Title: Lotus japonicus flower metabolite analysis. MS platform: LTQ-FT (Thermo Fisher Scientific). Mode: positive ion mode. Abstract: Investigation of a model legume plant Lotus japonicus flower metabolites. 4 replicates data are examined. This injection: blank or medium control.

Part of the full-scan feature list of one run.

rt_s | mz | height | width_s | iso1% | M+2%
1536 | 241.185 | 9.0e3 | 2 | - | -
1537 | 372.253 | 8.7e4 | 3 | - | -
1537 | 349.184 | 7.9e3 | 2 | - | -
1538 | 280.248 | 5.9e3 | 25 | - | -
1541 | 250.211 | 1.3e4 | 2 | - | -
1544 | 240.181 | 7.7e4 | 2 | - | -
1546 | 224.185 | 1.1e5 | 2 | - | -
1546 | 349.185 | 7.2e4 | 2 | - | -
1546 | 207.160 | 5.4e4 | 2 | - | -
1548 | 253.219 | 1.7e4 | 2 | - | -
1548 | 344.228 | 5.4e5 | 13 | 16 | -
1548 | 372.259 | 4.0e5 | 13 | 16 | -
1548 | 327.201 | 5.1e4 | 13 | - | -
1549 | 207.158 | 3.8e4 | 2 | - | -
1550 | 374.264 | 5.4e3 | 5 | - | -
1551 | 328.205 | 9.4e4 | 2 | - | -
1553 | 207.160 | 4.1e4 | 2 | - | -
1555 | 239.147 | 2.4e4 | 2 | - | -
1557 | 271.189 | 1.9e4 | 2 | - | -
1564 | 271.187 | 2.5e4 | 2 | - | -
1564 | 280.248 | 4.9e3 | 27 | - | -
1566 | 437.346 | 7.4e3 | 227 | - | -
1566 | 266.228 | 5.7e3 | 24 | - | -
1574 | 271.186 | 2.0e4 | 3 | - | -
1577 | 349.183 | 8.8e3 | 3 | - | -
1582 | 250.209 | 1.4e4 | 3 | - | -
1585 | 240.180 | 8.3e4 | 3 | - | -
1592 | 207.158 | 3.3e4 | 3 | - | -
1593 | 256.176 | 7.5e4 | 3 | - | -
1593 | 239.148 | 2.1e4 | 3 | - | -
1597 | 328.226 | 5.9e4 | 3 | - | -
1603 | 250.208 | 1.7e4 | 3 | - | -
1606 | 253.221 | 1.9e4 | 2 | - | -
1612 | 301.206 | 1.5e4 | 4 | - | -
1615 | 240.181 | 8.1e4 | 3 | - | -
1621 | 280.248 | 5.8e3 | 55 | - | -
1622 | 271.189 | 2.1e4 | 3 | - | -
1625 | 284.200 | 1.1e5 | 3 | - | -
1625 | 296.269 | 8.9e3 | 2 | - | -
1626 | 267.236 | 1.8e4 | 271 | - | -
